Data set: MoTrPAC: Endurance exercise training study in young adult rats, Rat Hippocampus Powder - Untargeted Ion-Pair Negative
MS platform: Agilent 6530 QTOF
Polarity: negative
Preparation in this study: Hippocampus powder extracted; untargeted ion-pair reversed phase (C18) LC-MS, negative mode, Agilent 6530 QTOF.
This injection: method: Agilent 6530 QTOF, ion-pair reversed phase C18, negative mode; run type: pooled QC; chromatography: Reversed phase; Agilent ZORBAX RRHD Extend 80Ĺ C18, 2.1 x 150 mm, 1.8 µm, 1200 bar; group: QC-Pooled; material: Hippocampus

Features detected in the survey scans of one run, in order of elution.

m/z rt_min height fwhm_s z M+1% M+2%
362.238 15.06 3.2e3 5 - - -
594.133 15.06 3.0e3 10 1 33 -
767.260 15.06 2.3e3 6 - - -
554.302 15.06 1.8e3 11 - - -
421.203 15.06 1.7e3 7 - - -
934.043 15.06 1.5e3 6 - - -
653.231 15.06 1.5e3 5 - - -
471.264 15.06 1.3e3 18 - - -
836.254 15.06 1.2e3 6 - - -
759.421 15.06 1.2e3 4 - - -
469.029 15.06 1.2e3 18 - - -
1188.980 15.06 1.1e3 11 - - -
657.335 15.06 1.1e3 9 - - -
1123.002 15.06 1.1e3 14 - - -
937.216 15.06 1.0e3 5 - - -
682.284 15.08 4.3e3 7 1 43 -
568.255 15.08 3.4e3 5 - - -
1081.719 15.08 3.1e3 15 - - -
679.111 15.08 2.7e3 11 - - -
764.089 15.08 2.4e3 9 1 28 -
849.065 15.08 2.4e3 10 - - -
975.495 15.08 1.6e3 7 1 64 76
1104.000 15.08 1.4e3 11 - - -
475.328 15.08 1.3e3 18 - - -
738.208 15.08 1.3e3 6 - - -
868.564 15.08 1.3e3 15 1 55 -
799.431 15.08 1.2e3 13 - - -
495.334 15.08 1.2e3 9 - - -
565.276 15.08 1.1e3 4 - - -
826.787 15.10 3.4e3 16 - - -
342.265 15.10 3.2e3 7 1 26 -
996.742 15.10 2.9e3 16 - - -
575.374 15.10 2.1e3 22 - - -
711.384 15.10 2.1e3 8 1 47 -
671.352 15.10 2.0e3 6 1 44 -
608.355 15.10 1.8e3 7 - - -
497.315 15.10 1.5e3 13 - - -
852.238 15.10 1.5e3 6 - - -
307.196 15.10 1.4e3 8 - - -
797.422 15.10 1.3e3 12 1 58 -
1019.021 15.10 1.2e3 11 1 62 -
668.628 15.10 1.2e3 14 - - -
561.358 15.10 1.1e3 10 - - -
741.809 15.11 4.0e3 16 - - -
647.321 15.11 2.4e3 6 - - -
231.943 15.11 1.4e3 16 - - -
508.223 15.11 1.1e3 7 - - -
544.292 15.13 3.4e3 6 - - -
629.245 15.13 2.2e3 7 1 46 -
493.338 15.13 1.7e3 12 - - -
460.307 15.13 1.6e3 6 - - -
969.155 15.13 1.4e3 5 - - -
694.390 15.13 1.2e3 15 - - -
568.351 15.13 1.2e3 10 - - -
919.509 15.13 1.1e3 7 - - -
1052.651 15.15 2.0e3 5 - - -
714.222 15.15 1.9e3 7 - - -
312.172 15.15 1.5e3 13 - - -
692.380 15.15 1.2e3 4 - - -
607.262 15.16 4.2e3 7 1 29 -
764.226 15.16 3.7e3 6 1 28 -
559.325 15.16 3.6e3 4 - - -
573.423 15.16 2.9e3 6 - - -
381.233 15.16 2.9e3 5 - - -
849.201 15.16 2.7e3 7 - - -
834.531 15.16 2.0e3 7 - - -
1004.621 15.16 1.9e3 4 1 57 -
1104.133 15.16 1.6e3 6 - - -
676.273 15.16 1.4e3 5 - - -
884.177 15.16 1.4e3 5 - - -
799.198 15.16 1.2e3 5 - - -
742.393 15.16 1.1e3 5 - - -
457.400 15.16 1.1e3 9 - - -
762.418 15.16 1.0e3 11 - - -
591.293 15.18 3.9e3 6 - - -
934.177 15.18 2.6e3 8 1 40 -
388.253 15.18 2.5e3 7 - - -
1019.155 15.18 2.0e3 6 1 47 -
657.278 15.18 1.9e3 8 - - -
646.368 15.18 1.4e3 7 - - -
592.318 15.18 1.3e3 6 - - -
1189.111 15.18 1.1e3 5 - - -
963.516 15.18 1.1e3 16 - - -
740.435 15.20 2.0e3 6 - - -
708.407 15.20 2.0e3 13 - - -
729.396 15.20 1.7e3 10 - - -
431.277 15.20 1.3e3 5 - - -
367.230 15.20 1.1e3 7 - - -
673.293 15.20 1.1e3 10 - - -
823.436 15.20 1.0e3 14 - - -
502.293 15.20 9.8e2 9 - - -
743.410 15.21 3.1e3 7 1 53 -
911.765 15.21 2.7e3 16 - - -
425.257 15.21 2.7e3 6 - - -
571.854 15.21 2.4e3 16 - - -
1166.695 15.21 2.3e3 15 - - -
741.398 15.21 2.2e3 8 - - -
432.216 15.21 2.0e3 6 - - -
628.360 15.21 1.5e3 21 - - -
706.389 15.21 9.9e2 14 - - -
